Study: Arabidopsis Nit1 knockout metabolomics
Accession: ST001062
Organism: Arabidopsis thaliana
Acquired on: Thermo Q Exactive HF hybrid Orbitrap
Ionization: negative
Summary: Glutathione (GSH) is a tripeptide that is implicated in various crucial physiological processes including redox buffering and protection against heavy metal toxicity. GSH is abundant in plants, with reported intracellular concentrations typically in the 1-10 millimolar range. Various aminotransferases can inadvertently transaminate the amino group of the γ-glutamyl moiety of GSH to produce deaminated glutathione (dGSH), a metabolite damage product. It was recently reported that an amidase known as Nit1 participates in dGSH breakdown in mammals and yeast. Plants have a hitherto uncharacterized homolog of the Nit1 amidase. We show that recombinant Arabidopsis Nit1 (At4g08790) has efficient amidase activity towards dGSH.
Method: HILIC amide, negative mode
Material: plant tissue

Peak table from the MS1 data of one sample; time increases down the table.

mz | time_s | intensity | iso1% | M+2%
195.8103 | 352 | 2.6e5 | - | -
379.1875 | 352 | 2.5e5 | 17 | -
216.8766 | 352 | 2.4e5 | - | -
460.1321 | 352 | 5.6e5 | 17 | 9
535.1455 | 352 | 3.9e5 | 24 | -
181.0169 | 352 | 3.9e5 | - | -
112.9844 | 352 | 3.7e5 | - | -
146.9649 | 352 | 3.1e5 | - | -
403.1613 | 352 | 3.0e5 | 18 | -
197.0661 | 353 | 3.2e6 | 6 | 2
94.9796 | 353 | 9.1e5 | - | -
187.0372 | 353 | 6.3e5 | - | -
215.0324 | 353 | 5.0e5 | 7 | 30
85.0282 | 353 | 3.9e5 | - | -
116.9273 | 353 | 3.4e5 | - | -
142.0248 | 353 | 3.2e5 | 6 | -
365.1243 | 353 | 2.1e6 | 17 | -
191.0191 | 353 | 1.9e6 | 9 | -
179.0554 | 353 | 9.0e5 | 7 | -
101.0232 | 353 | 6.6e5 | 3 | -
427.1612 | 353 | 3.9e5 | 20 | -
214.0564 | 353 | 3.8e5 | - | -
241.8988 | 353 | 3.5e5 | - | -
113.0232 | 353 | 3.1e5 | - | -
87.0075 | 353 | 2.4e5 | - | -
147.0289 | 353 | 2.4e5 | - | -
189.0343 | 353 | 2.3e5 | - | -
223.0971 | 354 | 3.9e5 | 15 | -
369.0827 | 354 | 3.6e5 | 18 | -
459.2243 | 354 | 3.3e5 | 30 | -
89.0231 | 354 | 6.6e5 | - | -
149.0233 | 354 | 6.1e5 | - | -
424.0506 | 354 | 3.0e5 | 21 | -
357.1195 | 354 | 2.9e5 | - | -
242.0517 | 355 | 5.5e5 | - | -
406.0308 | 355 | 2.7e5 | - | -
129.0182 | 355 | 1.2e6 | - | -
121.0283 | 355 | 5.1e5 | - | -
593.1521 | 356 | 2.4e6 | 29 | 8
115.0019 | 356 | 7.9e5 | - | -
148.0064 | 356 | 3.3e5 | - | -
533.1668 | 356 | 4.3e5 | 28 | -
374.0585 | 356 | 2.5e6 | 11 | -
89.0231 | 356 | 5.3e5 | - | -
407.0598 | 356 | 2.6e5 | - | -
71.0125 | 357 | 1.6e6 | - | -
340.7949 | 357 | 3.2e5 | - | -
519.0995 | 357 | 2.5e5 | - | -
84.7677 | 357 | 2.7e6 | - | -
115.0023 | 357 | 1.9e6 | - | -
164.0469 | 357 | 1.8e6 | 9 | -
121.0283 | 357 | 1.8e6 | 11 | -
208.0372 | 357 | 1.7e6 | 13 | -
84.7693 | 357 | 1.4e6 | - | -
321.0618 | 357 | 1.2e6 | 22 | -
371.1351 | 357 | 1.0e6 | 9 | -
75.4618 | 357 | 9.3e5 | - | -
231.9314 | 357 | 8.0e5 | - | -
701.1348 | 357 | 6.5e5 | 38 | -
207.0295 | 357 | 5.8e5 | - | -
193.0135 | 357 | 5.7e5 | - | -
163.0390 | 357 | 5.7e5 | - | -
85.0186 | 357 | 4.6e5 | - | -
717.1089 | 357 | 4.5e5 | 42 | -
403.1608 | 357 | 3.8e5 | - | -
237.0401 | 357 | 3.5e5 | - | -
346.8317 | 357 | 3.0e5 | - | -
75.5733 | 357 | 2.8e5 | - | -
135.0440 | 357 | 2.6e5 | - | -
337.3674 | 357 | 2.6e5 | - | -
75.4632 | 357 | 2.5e5 | - | -
85.0202 | 357 | 2.4e5 | - | -
337.1505 | 358 | 7.0e5 | - | -
179.0706 | 358 | 3.6e5 | - | -
337.3626 | 358 | 3.2e5 | - | -
169.7880 | 358 | 3.1e5 | - | -
71.0114 | 358 | 3.1e5 | - | -
383.0624 | 358 | 2.8e5 | - | -
513.0889 | 358 | 2.7e5 | - | -
355.0671 | 358 | 2.6e5 | - | -
419.0292 | 359 | 2.0e6 | 14 | -
119.2659 | 359 | 7.1e5 | - | -
817.1455 | 359 | 7.0e5 | - | -
427.1615 | 359 | 3.6e5 | - | -
98.9546 | 360 | 8.2e5 | - | -
557.0218 | 360 | 7.5e5 | 13 | -
259.0130 | 360 | 6.8e5 | - | -
563.1015 | 360 | 4.3e5 | - | -
310.0931 | 360 | 4.2e5 | - | -
176.9162 | 360 | 3.6e5 | - | -
317.9959 | 360 | 2.5e5 | - | -
371.1009 | 360 | 2.3e5 | - | -
226.8616 | 360 | 1.4e6 | - | -
144.9082 | 360 | 1.2e6 | - | -
196.9228 | 360 | 4.5e5 | - | -
225.8652 | 360 | 3.1e5 | - | -
527.0109 | 361 | 2.8e6 | 22 | 13
111.7632 | 361 | 1.9e6 | - | -
438.9976 | 361 | 1.5e6 | 30 | -
241.0022 | 361 | 1.4e6 | 5 | -
